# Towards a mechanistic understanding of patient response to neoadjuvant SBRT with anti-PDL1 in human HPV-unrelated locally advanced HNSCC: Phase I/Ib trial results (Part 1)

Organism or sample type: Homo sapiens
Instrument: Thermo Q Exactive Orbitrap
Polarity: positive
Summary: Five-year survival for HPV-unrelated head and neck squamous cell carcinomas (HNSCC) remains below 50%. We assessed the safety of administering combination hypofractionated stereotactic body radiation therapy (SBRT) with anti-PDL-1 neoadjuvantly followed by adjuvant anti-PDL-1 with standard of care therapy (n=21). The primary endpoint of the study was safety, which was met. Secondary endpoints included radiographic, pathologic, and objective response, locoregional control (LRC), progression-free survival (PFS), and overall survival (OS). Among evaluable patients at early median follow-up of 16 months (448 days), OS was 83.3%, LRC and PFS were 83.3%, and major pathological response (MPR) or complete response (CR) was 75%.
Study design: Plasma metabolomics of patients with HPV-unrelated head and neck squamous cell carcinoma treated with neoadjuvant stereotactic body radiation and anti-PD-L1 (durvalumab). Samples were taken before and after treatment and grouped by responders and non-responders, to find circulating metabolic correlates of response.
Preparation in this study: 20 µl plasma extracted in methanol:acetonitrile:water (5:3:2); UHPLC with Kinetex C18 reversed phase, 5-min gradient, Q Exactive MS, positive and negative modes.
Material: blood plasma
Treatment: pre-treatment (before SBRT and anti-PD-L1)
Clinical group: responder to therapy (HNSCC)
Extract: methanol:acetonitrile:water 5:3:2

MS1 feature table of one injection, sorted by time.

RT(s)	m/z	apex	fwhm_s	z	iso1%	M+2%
93	146.053	7.6e4	63	-	-	-
93	261.039	5.4e4	11	-	-	-
93	482.154	3.4e4	21	-	-	-
93	151.087	2.7e4	3	-	-	-
93	368.994	2.7e4	4	-	-	-
93	69.071	2.6e4	3	-	-	-
93	215.164	2.6e4	7	-	-	-
94	276.004	4.8e4	18	-	-	-
94	309.986	3.7e4	10	-	-	-
94	216.048	3.5e4	7	-	-	-
94	130.159	2.9e4	11	-	-	-
94	148.097	2.5e4	6	-	-	-
94	215.043	4.9e4	9	-	-	-
94	196.097	4.2e4	40	-	-	-
94	182.058	3.3e4	7	-	-	-
95	194.081	4.5e4	60	-	-	-
95	153.055	3.7e4	58	-	-	-
95	217.105	3.5e4	5	-	-	-
95	141.051	3.4e4	36	-	-	-
95	658.223	3.1e4	4	-	-	-
95	201.148	3.0e4	5	-	-	-
95	212.092	2.5e4	3	-	-	-
95	257.074	2.4e5	9	-	-	-
95	181.988	3.2e4	12	-	-	-
95	253.216	2.9e4	6	-	-	-
95	367.991	2.0e5	20	-	-	-
95	220.118	5.3e4	16	-	-	-
95	121.101	3.9e4	51	-	-	-
95	159.101	3.1e4	7	-	-	-
95	145.041	2.8e4	4	-	-	-
96	176.055	2.2e5	16	-	-	-
96	244.014	1.1e5	14	-	-	-
96	187.000	7.8e4	11	-	-	-
96	167.070	6.6e4	64	-	-	-
96	227.064	6.4e4	15	-	-	-
96	199.133	4.4e4	25	-	-	-
96	324.001	3.2e4	4	-	-	-
96	286.008	3.2e4	3	-	-	-
96	331.284	2.8e4	3	-	-	-
96	140.995	2.7e4	7	-	-	-
96	332.119	8.7e4	38	-	-	-
96	667.175	3.2e4	4	-	-	-
97	306.014	4.9e4	13	-	-	-
97	87.081	3.0e4	3	-	-	-
97	94.066	2.8e4	7	-	-	-
97	172.169	3.0e4	4	-	-	-
97	157.086	2.9e4	6	-	-	-
97	113.096	2.7e4	4	-	-	-
97	305.030	4.1e4	9	-	-	-
97	200.128	3.0e4	36	-	-	-
97	200.091	3.0e4	7	-	-	-
97	101.035	2.7e4	5	-	-	-
97	179.107	2.5e4	2	-	-	-
98	75.045	3.0e4	8	-	-	-
98	202.107	2.9e4	6	-	-	-
98	121.040	5.9e4	6	-	-	-
98	201.076	2.9e4	2	-	-	-
98	269.247	2.8e4	5	-	-	-
99	97.065	3.5e4	9	-	-	-
99	185.081	3.5e4	2	-	-	-
99	225.060	1.5e5	67	-	-	-
99	354.012	9.1e4	11	-	-	-
99	235.133	4.3e4	59	-	-	-
99	222.112	3.7e4	6	-	-	-
99	181.026	3.3e4	2	-	-	-
99	109.065	2.3e4	3	-	-	-
100	141.066	5.5e4	15	-	-	-
100	164.071	4.7e4	20	-	-	-
100	211.169	3.9e4	60	-	-	-
100	188.092	3.4e4	10	-	-	-
100	406.138	3.1e4	6	-	-	-
100	190.107	2.7e4	4	-	-	-
101	210.112	4.1e4	2	-	-	-
101	129.074	3.4e4	2	-	-	-
101	169.097	2.8e4	2	-	-	-
101	182.081	1.2e5	6	-	-	-
101	145.097	7.0e4	13	-	-	-
101	127.075	8.6e4	2	-	-	-
101	129.102	6.4e4	4	-	-	-
101	814.178	3.5e4	5	-	-	-
102	522.089	2.7e5	13	1	19	-
102	344.014	2.6e5	16	-	-	-
102	152.128	2.4e5	2	-	-	-
102	337.061	1.6e5	8	-	-	-
102	160.080	1.3e5	12	-	-	-
102	583.207	9.1e4	16	-	-	-
102	175.031	9.1e4	8	-	-	-
102	149.081	8.9e4	3	-	-	-
102	355.025	8.4e4	10	-	-	-
102	370.023	7.9e4	9	-	-	-
102	166.026	7.8e4	8	-	-	-
102	585.187	7.2e4	5	-	-	-
102	131.070	6.8e4	4	-	-	-
102	393.001	6.7e4	9	-	-	-
102	171.062	5.9e4	3	-	-	-
102	513.094	5.1e4	9	-	-	-
102	629.152	4.0e4	3	-	-	-
102	133.069	3.8e4	3	-	-	-
102	120.066	3.6e4	10	-	-	-
102	146.045	3.6e4	6	-	-	-
